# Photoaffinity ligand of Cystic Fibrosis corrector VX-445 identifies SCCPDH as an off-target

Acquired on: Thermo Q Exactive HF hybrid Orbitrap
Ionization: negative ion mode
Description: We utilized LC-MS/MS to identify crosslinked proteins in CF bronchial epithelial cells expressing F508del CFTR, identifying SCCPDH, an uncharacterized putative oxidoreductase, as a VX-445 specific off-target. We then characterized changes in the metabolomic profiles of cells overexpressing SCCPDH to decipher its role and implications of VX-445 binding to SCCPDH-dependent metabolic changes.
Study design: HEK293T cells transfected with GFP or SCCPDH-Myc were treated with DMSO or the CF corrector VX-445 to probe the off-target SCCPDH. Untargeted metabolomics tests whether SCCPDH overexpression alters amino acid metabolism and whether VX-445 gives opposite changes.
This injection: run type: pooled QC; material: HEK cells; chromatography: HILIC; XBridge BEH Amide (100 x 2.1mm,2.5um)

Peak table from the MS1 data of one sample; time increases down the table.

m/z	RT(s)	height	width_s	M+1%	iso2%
266.037	413	3.0e4	3	-	-
198.049	413	2.1e5	7	-	-
351.101	413	4.9e4	3	-	-
215.040	414	4.5e4	3	-	-
436.165	414	4.6e4	5	-	-
173.926	415	1.3e5	5	-	-
129.936	416	5.2e4	6	-	-
545.253	416	3.7e4	7	-	-
314.043	416	3.7e4	6	-	-
676.323	416	3.2e4	6	-	-
89.044	417	1.4e5	3	-	-
171.946	417	1.2e5	8	-	-
107.025	417	6.0e4	61	-	-
392.201	418	9.1e4	7	-	-
785.412	418	4.6e4	6	-	-
523.271	418	4.1e4	6	-	-
654.341	418	7.6e4	6	-	-
261.064	418	4.1e4	7	-	-
170.962	418	3.6e4	7	-	-
131.059	418	4.0e4	7	-	-
261.132	419	1.8e5	7	9	-
226.083	419	1.2e5	5	-	-
84.009	419	3.1e4	12	-	-
112.051	420	1.9e5	6	-	-
124.007	420	6.9e4	5	-	-
132.867	420	6.8e4	2	-	-
274.974	420	5.7e4	6	-	-
105.019	420	5.7e4	8	-	-
134.864	420	5.0e4	3	-	-
635.264	420	5.0e4	5	25	-
134.047	420	6.9e4	77	-	-
101.933	421	1.9e5	1	-	-
117.928	421	1.8e5	4	-	-
216.853	421	1.6e5	5	-	-
136.891	421	1.0e5	2	-	-
207.937	421	9.9e4	2	-	-
98.939	421	9.1e4	2	-	-
114.933	421	8.2e4	3	-	-
118.923	421	7.1e4	2	-	-
145.923	421	6.3e4	2	-	-
265.929	421	6.3e4	6	-	-
118.926	421	6.1e4	3	-	-
102.932	421	6.1e4	2	-	-
242.984	421	5.0e4	2	-	-
229.987	421	4.7e4	5	-	-
135.894	421	4.0e4	2	-	-
155.951	421	3.1e4	2	-	-
92.996	422	9.3e4	11	-	-
242.055	422	7.1e4	5	-	-
170.987	422	4.5e4	18	-	-
373.124	422	5.0e4	5	-	-
188.981	422	4.8e4	8	-	-
220.988	422	3.9e4	8	-	-
185.006	423	5.6e4	7	-	-
226.994	423	4.1e4	11	-	-
299.016	423	4.1e4	7	-	-
264.037	423	9.7e4	5	-	-
232.931	423	9.3e4	6	22	-
202.997	423	8.5e4	8	-	-
485.117	423	5.9e4	3	-	-
317.007	423	4.6e4	9	-	-
638.169	423	3.2e4	3	-	-
287.052	423	1.7e5	6	-	-
360.072	423	6.9e4	6	-	-
235.004	423	6.0e4	7	-	-
191.019	423	5.3e4	5	-	-
229.937	423	4.9e4	6	-	-
233.930	423	3.9e4	4	-	-
597.110	423	3.8e4	3	-	-
399.009	423	3.3e4	10	-	-
115.003	423	3.2e4	7	-	-
302.991	423	3.0e4	7	-	-
251.913	424	6.8e4	5	-	-
252.995	424	4.5e4	7	-	-
217.013	424	3.8e4	7	-	-
186.933	424	3.7e4	5	-	-
190.951	424	4.5e4	4	-	-
267.010	424	4.4e4	8	-	-
390.870	424	3.3e4	7	-	-
334.997	424	3.2e4	9	-	-
193.907	424	1.7e5	5	-	-
321.066	424	4.0e4	5	-	-
381.019	424	3.1e4	9	-	-
302.052	424	8.5e4	5	-	-
285.001	424	5.0e4	7	-	-
211.910	424	4.3e4	4	-	-
472.064	424	3.5e4	4	-	-
178.884	425	1.6e5	6	-	-
138.984	425	8.0e4	6	-	-
349.013	425	4.4e4	9	-	-
367.003	425	3.5e4	10	-	-
196.894	425	6.2e4	4	-	-
334.970	425	3.5e4	4	-	-
244.960	425	1.5e5	5	-	-
371.066	425	8.5e4	4	-	-
497.173	425	4.0e4	4	-	-
305.900	425	3.1e4	4	-	-
356.953	425	6.4e4	4	-	-
489.763	425	4.0e4	9	-	-
305.079	426	3.1e4	6	-	-
